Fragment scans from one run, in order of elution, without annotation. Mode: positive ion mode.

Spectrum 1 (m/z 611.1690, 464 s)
MEDIUM [5 to 30%]:
267.0016 356.0733 372.1050 285.0095 207.0326 281.0504 225.0461
STRONG [over 30%]:
355.0710 371.1013 223.0662

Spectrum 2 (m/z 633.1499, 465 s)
WEAK [up to 5%]:
181.0845 371.1069 137.0585 372.1042 357.0737 630.3279 299.0747 358.0661
MEDIUM [5 to 30%]:
373.1046
STRONG [over 30%]:
633.1502

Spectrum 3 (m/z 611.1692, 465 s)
MEDIUM [5 to 30%]:
430.0887 285.0180
STRONG [over 30%]:
355.0716 609.3580 267.0004 207.0333 371.0995 223.0641 372.1017 225.0428

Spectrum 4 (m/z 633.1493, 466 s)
MEDIUM [5 to 30%]:
123.0396 225.0420 385.1799 181.0800 165.0899 193.0788 321.1662 329.1587 137.0571
STRONG [over 30%]:
633.1490

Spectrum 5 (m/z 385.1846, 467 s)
MEDIUM [5 to 30%]:
121.0665 179.0659 138.0652 164.0858
STRONG [over 30%]:
123.0415 385.1830 383.1734 255.1224 207.0329 137.0595

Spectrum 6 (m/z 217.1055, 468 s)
MEDIUM [5 to 30%]:
172.0755 192.8763 102.0885 169.1183 124.1115 156.0953 181.0193
STRONG [over 30%]:
217.1039

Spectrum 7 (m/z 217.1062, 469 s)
WEAK [up to 5%]:
173.1030 156.9566 159.0961 185.0131
MEDIUM [5 to 30%]:
133.9323 93.0689 198.0923 138.1033 193.9849
STRONG [over 30%]:
217.1051

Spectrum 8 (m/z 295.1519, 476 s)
MEDIUM [5 to 30%]:
248.9909 293.1377 293.1652 123.0411 293.1988 179.1043 239.0743 109.0988
STRONG [over 30%]:
295.1519 237.1078

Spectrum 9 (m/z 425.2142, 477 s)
MEDIUM [5 to 30%]:
423.1978 95.0836 167.1060 107.0845 251.1221 247.9792
STRONG [over 30%]:
425.2121 193.0831 223.1015 123.0402

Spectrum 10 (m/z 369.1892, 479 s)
MEDIUM [5 to 30%]:
367.1691 211.0935 177.0888 97.1030
STRONG [over 30%]:
369.1845 181.0855 123.0451 179.0693 137.0577 123.0799

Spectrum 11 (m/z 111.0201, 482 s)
MEDIUM [5 to 30%]:
98.0017 89.0008 79.9969 83.9973 106.0146 100.0114 87.0048
STRONG [over 30%]:
88.0041 97.0096 78.9987

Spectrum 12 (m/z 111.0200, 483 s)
MEDIUM [5 to 30%]:
83.9967 100.0122 79.9965 106.0142 89.0022 109.0187
STRONG [over 30%]:
88.0045 97.0097 78.9990 98.0010

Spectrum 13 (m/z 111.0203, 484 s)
MEDIUM [5 to 30%]:
89.0027 100.0124 106.0144 83.9974 109.0209 79.9967
STRONG [over 30%]:
88.0042 97.0095 78.9986 98.0043

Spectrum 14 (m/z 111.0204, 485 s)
MEDIUM [5 to 30%]:
98.0030 100.0133 79.9964 89.0015 83.9973 106.0139 93.0015
STRONG [over 30%]:
88.0041 97.0098 78.9994

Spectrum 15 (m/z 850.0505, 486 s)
WEAK [up to 5%]:
329.1597 451.9633 847.5089
MEDIUM [5 to 30%]:
123.0403 675.9789 850.0421 809.0023 847.4341 245.9389
STRONG [over 30%]:
807.9978

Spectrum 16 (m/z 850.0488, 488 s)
MEDIUM [5 to 30%]:
808.9973 675.9759 248.9179 123.0416 227.9253 850.0400 223.0898 223.9340 635.9681
STRONG [over 30%]:
808.0029

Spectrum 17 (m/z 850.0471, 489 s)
MEDIUM [5 to 30%]:
808.9980 675.9870 850.0468 123.0447 404.1988 847.4371 209.0842 210.9230 693.9909
STRONG [over 30%]:
808.0048

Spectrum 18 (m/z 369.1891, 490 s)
MEDIUM [5 to 30%]:
147.1153 237.1053 135.0807 121.0630 209.0862 239.0942
STRONG [over 30%]:
123.0402 367.2010 223.0974 293.1393

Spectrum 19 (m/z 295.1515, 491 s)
MEDIUM [5 to 30%]:
121.1003 282.0556 94.0004 123.0831 222.1241 125.0584 101.0613
STRONG [over 30%]:
295.1543 293.1392 281.0537

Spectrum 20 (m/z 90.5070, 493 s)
MEDIUM [5 to 30%]:
78.9981 83.9966 89.0041 87.0024 79.9956
STRONG [over 30%]:
88.0041

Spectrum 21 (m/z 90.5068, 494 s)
MEDIUM [5 to 30%]:
78.9985 83.9958 79.9963
STRONG [over 30%]:
88.0042

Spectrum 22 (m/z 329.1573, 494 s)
MEDIUM [5 to 30%]:
327.1398 263.8956 95.0464 99.0474 123.0794 139.0787
STRONG [over 30%]:
329.1577 255.1230 137.0585 197.0851

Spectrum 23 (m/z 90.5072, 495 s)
WEAK [up to 5%]:
79.9967
MEDIUM [5 to 30%]:
89.0008 87.0074 83.9973 87.9828
STRONG [over 30%]:
88.0041 78.9989

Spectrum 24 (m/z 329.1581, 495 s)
MEDIUM [5 to 30%]:
183.0635 197.0768 255.1205 121.0620 138.0652
STRONG [over 30%]:
329.1574 123.0405 327.1394 97.0626 123.0779

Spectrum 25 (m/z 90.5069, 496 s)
WEAK [up to 5%]:
86.9819
MEDIUM [5 to 30%]:
79.9952 89.0023 83.9958 80.9935 88.0622
STRONG [over 30%]:
88.0034 78.9984

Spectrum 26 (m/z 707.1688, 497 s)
WEAK [up to 5%]:
300.0627
MEDIUM [5 to 30%]:
705.3545 225.0417 123.0429 329.1612 345.1544 373.1006 299.0684 327.1364
STRONG [over 30%]:
707.1670

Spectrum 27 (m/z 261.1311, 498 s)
MEDIUM [5 to 30%]:
176.0852 159.0300 197.1141 205.0845 228.0255 95.0888 121.1071 83.0844 170.0847
STRONG [over 30%]:
261.1334

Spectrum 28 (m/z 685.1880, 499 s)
STRONG [over 30%]:
223.0641 355.0718 429.0892 225.0419 266.9981 281.0506 371.1011 359.0262 430.0923 207.0354

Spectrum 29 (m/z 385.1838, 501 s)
MEDIUM [5 to 30%]:
107.0838 165.0567 256.1320 83.0872
STRONG [over 30%]:
385.1820 255.1233 137.0577 207.0363 183.0563 311.1529

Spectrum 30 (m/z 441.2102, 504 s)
MEDIUM [5 to 30%]:
137.0571 149.1342 181.0848
STRONG [over 30%]:
441.2115 439.2245 123.0434 193.0829 223.1002 121.0666 123.0789

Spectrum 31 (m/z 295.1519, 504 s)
STRONG [over 30%]:
295.1523 237.1144 179.0691 293.1388 195.1021 293.1700 235.1304 238.1116 183.0620 181.0805

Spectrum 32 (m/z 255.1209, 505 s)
STRONG [over 30%]:
83.0865 137.0984 123.0433 113.0617 126.9789 191.1778 123.0801 139.0757 237.1249 95.0852

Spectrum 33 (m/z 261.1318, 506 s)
STRONG [over 30%]:
119.0865 172.9867 178.1285 186.9860 101.0584 245.1561 215.1195 245.1015 143.9848 115.0580

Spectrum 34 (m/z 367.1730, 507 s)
STRONG [over 30%]:
237.1072 365.1841 367.1780 137.0579 365.2685 293.1372 181.0807 179.0683 123.0391 123.0820

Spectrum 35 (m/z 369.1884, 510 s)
MEDIUM [5 to 30%]:
209.0766 179.1009 265.1443 137.0574 183.0682 113.0586
STRONG [over 30%]:
369.1878 123.0402 367.1720 237.1109

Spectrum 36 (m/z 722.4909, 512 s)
MEDIUM [5 to 30%]:
327.0751 664.4630 607.3927 496.2710 440.2075
STRONG [over 30%]:
685.4347 663.4495 495.2635 439.2037 686.4348

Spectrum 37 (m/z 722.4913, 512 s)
MEDIUM [5 to 30%]:
686.4438 439.2032 607.3918 664.4627 327.0786 608.4002 665.4710
STRONG [over 30%]:
685.4355 663.4554 495.2637

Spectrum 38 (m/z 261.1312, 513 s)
MEDIUM [5 to 30%]:
217.0005 177.0694 98.0339 245.1041 127.0638 175.0043 191.0108 243.1184 97.0392
STRONG [over 30%]:
261.1324

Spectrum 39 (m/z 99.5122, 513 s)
MEDIUM [5 to 30%]:
94.0004 85.8865 78.9979 84.9943 92.9460
STRONG [over 30%]:
97.0095 89.0012 88.0036 98.0068

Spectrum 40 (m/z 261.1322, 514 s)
MEDIUM [5 to 30%]:
119.9717 217.1572 123.1132 97.0626 218.8818 161.0901 241.2362 214.1238 170.0900
STRONG [over 30%]:
261.1306

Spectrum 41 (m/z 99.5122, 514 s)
MEDIUM [5 to 30%]:
94.0000 92.9987 91.0079 96.9902 84.9950
STRONG [over 30%]:
97.0098 88.0038 83.9946 79.9967 98.0063

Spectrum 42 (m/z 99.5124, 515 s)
MEDIUM [5 to 30%]:
84.9939 91.9623 78.9985 89.0029
STRONG [over 30%]:
97.0098 88.0052 98.0069

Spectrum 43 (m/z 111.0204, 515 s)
MEDIUM [5 to 30%]:
83.9966 100.0132 106.0151 79.9979 107.0121 109.0191
STRONG [over 30%]:
88.0040 78.9992 97.0091 97.9995

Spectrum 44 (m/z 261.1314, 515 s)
MEDIUM [5 to 30%]:
230.0382 183.0977 214.0793 175.1075 259.2875 111.0779 134.0986 169.0020 113.0585
STRONG [over 30%]:
261.1300

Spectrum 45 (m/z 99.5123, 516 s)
MEDIUM [5 to 30%]:
96.0088 79.9984 83.9968 83.0904 92.9995 98.0080
STRONG [over 30%]:
88.0039 97.0107 89.0023 78.9995

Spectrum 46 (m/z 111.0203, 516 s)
MEDIUM [5 to 30%]:
83.9974 89.0031 79.9966 98.0001 98.9969 106.0138 100.0122
STRONG [over 30%]:
88.0043 97.0097 78.9987

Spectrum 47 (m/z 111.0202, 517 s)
MEDIUM [5 to 30%]:
98.0022 83.9967 106.0151 100.0130 79.9970 89.0017 93.0017
STRONG [over 30%]:
88.0040 97.0096 78.9996

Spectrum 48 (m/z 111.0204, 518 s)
MEDIUM [5 to 30%]:
98.0019 89.0009 83.9966 106.0147 100.0137 79.9959 109.0200
STRONG [over 30%]:
88.0045 97.0092 78.9987

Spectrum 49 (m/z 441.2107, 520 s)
MEDIUM [5 to 30%]:
139.0774 177.0934 155.1062
STRONG [over 30%]:
123.0391 441.2072 209.0787 439.2273 197.0753 267.1187 95.0853

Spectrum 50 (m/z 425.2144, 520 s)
MEDIUM [5 to 30%]:
237.1093 183.0621 351.1695
STRONG [over 30%]:
425.2189 123.0424 137.0560 423.2305 423.2006 181.0802 179.1068

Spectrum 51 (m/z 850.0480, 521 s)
MEDIUM [5 to 30%]:
675.9739 808.9995 123.0424 655.9688 583.9849 99.0435 179.0692 209.0820 253.1080
STRONG [over 30%]:
807.9989

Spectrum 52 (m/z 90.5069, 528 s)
MEDIUM [5 to 30%]:
83.9963 89.0058 79.9976 84.9956
STRONG [over 30%]:
88.0044 78.9995

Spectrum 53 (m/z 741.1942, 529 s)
MEDIUM [5 to 30%]:
149.0448 359.0280 282.0488 221.0809 415.0371 504.1061
STRONG [over 30%]:
299.0635 281.0503 147.0672 503.1027

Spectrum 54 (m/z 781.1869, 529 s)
MEDIUM [5 to 30%]:
693.9954 355.0690 371.1015 299.0677 281.0485 123.0410 372.0986 357.0761 283.0375
STRONG [over 30%]:
781.1873

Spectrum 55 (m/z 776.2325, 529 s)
STRONG [over 30%]:
299.0605 371.1062 266.9991 285.0054 281.0511 207.0341 429.0936 693.9911 248.9865 341.0264

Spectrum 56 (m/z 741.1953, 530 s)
STRONG [over 30%]:
299.0640 281.0508 147.0670 355.0728 359.0294 221.0826 503.1117 239.0951 429.0899 149.0444

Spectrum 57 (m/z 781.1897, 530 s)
MEDIUM [5 to 30%]:
307.1896 431.0800
STRONG [over 30%]:
781.1788 693.9855 736.0371 779.3983 137.0562 123.0401 209.0791 223.0668

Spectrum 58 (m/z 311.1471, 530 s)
MEDIUM [5 to 30%]:
164.0789 309.1862 255.1236
STRONG [over 30%]:
309.1353 311.1496 123.0421 181.0837 101.0622 183.0604 121.0607

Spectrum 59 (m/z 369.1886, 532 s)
MEDIUM [5 to 30%]:
179.1063 249.1152 135.0837 211.0970 137.0288
STRONG [over 30%]:
369.1878 367.1765 367.1333 123.0451 123.0762

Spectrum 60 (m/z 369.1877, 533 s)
MEDIUM [5 to 30%]:
367.1816 197.0799 209.0751 367.2064 138.0638 124.0428 279.1595
STRONG [over 30%]:
369.1889 123.0425 237.1160

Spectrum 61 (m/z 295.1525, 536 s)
MEDIUM [5 to 30%]:
112.0477 113.0589 123.0387 193.0818 235.1002 266.0187
STRONG [over 30%]:
295.1536 293.1716 293.1313 179.0667

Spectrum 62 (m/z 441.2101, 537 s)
MEDIUM [5 to 30%]:
163.0718 195.0991 179.0666
STRONG [over 30%]:
123.0423 441.2070 439.2304 137.0580 237.1118 311.1458 209.0790

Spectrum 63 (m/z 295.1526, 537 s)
MEDIUM [5 to 30%]:
237.1113 117.0727 267.0005 123.0403 123.0784 125.0614 137.0979 221.1110
STRONG [over 30%]:
295.1534 293.1326

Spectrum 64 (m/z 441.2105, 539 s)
MEDIUM [5 to 30%]:
109.1016 267.1198 387.3273 193.0849 123.0798
STRONG [over 30%]:
123.0407 137.0580 441.2162 237.1118 439.2245

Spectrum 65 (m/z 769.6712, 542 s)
MEDIUM [5 to 30%]:
123.0415 255.1198 228.9996 197.0832 180.9814 181.0865 213.1116
STRONG [over 30%]:
769.6751 179.0004 164.9855

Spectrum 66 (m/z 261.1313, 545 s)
WEAK [up to 5%]:
149.0246 157.1329 107.0844 109.0615 251.9181 155.0504 220.1058 94.0646
MEDIUM [5 to 30%]:
183.1022
STRONG [over 30%]:
261.1323

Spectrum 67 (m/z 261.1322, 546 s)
MEDIUM [5 to 30%]:
107.0868 148.0511 158.0599 81.0701 115.0748 97.0620 259.2823 190.0699 112.0728
STRONG [over 30%]:
261.1333

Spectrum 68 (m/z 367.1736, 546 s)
STRONG [over 30%]:
367.1717 221.1172 137.0615 237.1119 365.2147 123.1200 293.1317 295.1511 209.0770 365.1904

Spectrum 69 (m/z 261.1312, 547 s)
MEDIUM [5 to 30%]:
190.9849 207.0689 165.9804 97.0627 82.0704 259.1390 152.9746 115.0812 177.0700
STRONG [over 30%]:
261.1308

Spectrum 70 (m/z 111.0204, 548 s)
MEDIUM [5 to 30%]:
83.9966 98.0005 89.0022 100.0119 106.0140 79.9975 91.0092
STRONG [over 30%]:
88.0039 78.9986 97.0090

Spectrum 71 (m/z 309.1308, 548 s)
MEDIUM [5 to 30%]:
125.0581 307.1117 193.0867 249.1414 113.0568 110.0672
STRONG [over 30%]:
309.1341 307.1588 261.1488 161.1359

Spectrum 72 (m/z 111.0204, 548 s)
MEDIUM [5 to 30%]:
83.9958 79.9983 106.0146 93.0032 109.0191
STRONG [over 30%]:
97.0099 88.0036 78.9982 98.0051 89.0029

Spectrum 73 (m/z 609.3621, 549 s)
WEAK [up to 5%]:
385.1865 607.3855 135.0425 253.1097 209.1150
MEDIUM [5 to 30%]:
607.3020 327.1640 139.0764 323.1448
STRONG [over 30%]:
609.3588

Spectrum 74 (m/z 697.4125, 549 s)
MEDIUM [5 to 30%]:
311.2963 91.0553 123.0790 695.3535 164.0793 383.1605 124.0440 625.3146 195.0989
STRONG [over 30%]:
697.4127

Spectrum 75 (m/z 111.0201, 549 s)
MEDIUM [5 to 30%]:
83.9971 98.0047 106.0171 89.0005 79.9976 100.0112 109.0185
STRONG [over 30%]:
88.0041 97.0093 78.9986

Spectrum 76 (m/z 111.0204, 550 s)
MEDIUM [5 to 30%]:
106.0130 89.0027 83.9962 101.0109 84.9947 93.0014
STRONG [over 30%]:
88.0037 78.9987 97.0100 98.0022

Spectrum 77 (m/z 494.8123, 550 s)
STRONG [over 30%]:
123.0441 493.2740 493.2035 493.2407 381.7932 253.1036 450.2980 99.0444 122.9739 190.8716

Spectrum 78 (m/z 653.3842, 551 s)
MEDIUM [5 to 30%]:
123.0413 97.0647 255.1214 207.0996 137.0589 155.0350 121.0632 210.0727 181.0849
STRONG [over 30%]:
653.3931

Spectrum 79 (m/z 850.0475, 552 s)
MEDIUM [5 to 30%]:
809.0017 850.0438 655.9705 227.9282 248.9128 228.9103 675.9819 173.9937 676.9925
STRONG [over 30%]:
807.9958

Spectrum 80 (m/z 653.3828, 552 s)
MEDIUM [5 to 30%]:
651.3458 123.0409 97.0657 341.1622 193.0791 163.0713 184.0686 265.1074 227.1274
STRONG [over 30%]:
653.3865

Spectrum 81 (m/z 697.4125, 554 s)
MEDIUM [5 to 30%]:
123.0431 695.3358 253.1108 381.1831 391.2520 311.2901 195.1000 211.0253 165.0902
STRONG [over 30%]:
697.4147

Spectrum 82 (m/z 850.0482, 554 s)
MEDIUM [5 to 30%]:
675.9694 809.0026 850.0391 123.0421 228.9136 245.9350 847.4334 175.9888 543.9485
STRONG [over 30%]:
807.9998

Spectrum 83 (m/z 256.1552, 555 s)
MEDIUM [5 to 30%]:
97.1040 137.0958 220.1895
STRONG [over 30%]:
256.1575 97.0635 139.0780 151.0744 123.0855 197.1168 113.0635

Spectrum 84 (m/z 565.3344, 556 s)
MEDIUM [5 to 30%]:
123.0404 137.0582 311.1441 563.2828 197.0778 310.3157 97.0658 101.0635 141.0518
STRONG [over 30%]:
565.3367

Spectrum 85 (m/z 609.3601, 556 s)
MEDIUM [5 to 30%]:
123.0420 607.2953 163.0708 310.3097 606.5944 99.0407 193.0885 123.0793 607.4056
STRONG [over 30%]:
609.3626

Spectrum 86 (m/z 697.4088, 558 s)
MEDIUM [5 to 30%]:
105.0011 223.0931 325.1695 695.3485 385.1889 329.1602 267.1230 295.1628 695.5340
STRONG [over 30%]:
697.4171

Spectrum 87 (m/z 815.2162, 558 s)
MEDIUM [5 to 30%]:
225.0432 239.0992 221.0864
STRONG [over 30%]:
355.0737 299.0660 281.0497 149.0450 207.0360 147.0672 356.0681

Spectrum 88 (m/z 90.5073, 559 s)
MEDIUM [5 to 30%]:
89.0011
STRONG [over 30%]:
88.0041 78.9984 88.5064

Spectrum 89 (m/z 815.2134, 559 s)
STRONG [over 30%]:
355.0730 137.0579 239.0929 359.0316 209.0779 123.0428 147.0655 97.0658 299.0628 281.0521

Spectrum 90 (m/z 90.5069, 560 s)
MEDIUM [5 to 30%]:
87.9665 88.2713 88.1277
STRONG [over 30%]:
88.0027

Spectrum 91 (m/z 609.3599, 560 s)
MEDIUM [5 to 30%]:
137.0561 97.0667 209.0756 83.0846 197.0832 607.3519 329.1642 124.0862 123.0454
STRONG [over 30%]:
609.3633

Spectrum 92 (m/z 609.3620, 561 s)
MEDIUM [5 to 30%]:
607.3011 281.1665 277.1443 307.1558 139.1135 139.0742 109.1026 169.0884 97.0643
STRONG [over 30%]:
609.3616

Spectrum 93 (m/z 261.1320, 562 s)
WEAK [up to 5%]:
87.0822 164.9760 210.0869 125.0958 136.1180 137.0588
MEDIUM [5 to 30%]:
183.1028 85.0668 96.0915
STRONG [over 30%]:
261.1318

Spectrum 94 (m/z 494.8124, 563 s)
MEDIUM [5 to 30%]:
274.8008 318.8035
STRONG [over 30%]:
471.8005 489.8070 381.7971 426.7910 137.0592 493.2611 193.0823 363.7806

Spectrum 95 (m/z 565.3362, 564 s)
MEDIUM [5 to 30%]:
123.0802 563.3837 95.0849 123.0417 109.0992 181.0827 97.0679 563.2617 309.3273
STRONG [over 30%]:
565.3366

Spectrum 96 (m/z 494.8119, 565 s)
STRONG [over 30%]:
237.1090 193.0856 318.7919 123.0419 493.2351 471.8057 97.0679 489.8102 184.9872 165.0503

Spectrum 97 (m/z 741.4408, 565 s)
MEDIUM [5 to 30%]:
739.3845 121.1021 181.0846 403.1945 123.0405 367.2071 137.0550 202.0979 285.1350
STRONG [over 30%]:
741.4380

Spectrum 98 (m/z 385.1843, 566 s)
MEDIUM [5 to 30%]:
311.1438 177.0938
STRONG [over 30%]:
385.1824 383.1697 197.0789 253.1090 123.0840 137.0561 123.0411 255.1219

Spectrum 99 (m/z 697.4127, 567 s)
MEDIUM [5 to 30%]:
97.0661 385.1835 181.0857 123.0402 105.0001 309.1367 343.1749 113.0606 695.4233
STRONG [over 30%]:
697.4107

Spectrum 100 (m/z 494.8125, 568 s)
STRONG [over 30%]:
489.8027 363.7909 493.2285 172.8618 453.7836 276.7823 307.1567 471.7986 123.0403 381.8013

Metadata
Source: Eggerthella lenta
MS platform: maXis
Preparation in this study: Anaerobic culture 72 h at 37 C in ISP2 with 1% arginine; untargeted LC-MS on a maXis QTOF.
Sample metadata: medium: ISP2 with 1% arginine; time: 72 h; strain: 1356FAA; setting: anaerobic, 37 C; method: maXis
Project: UCSF E lenta cultures of 30 isolates
Keywords: culture
MassIVE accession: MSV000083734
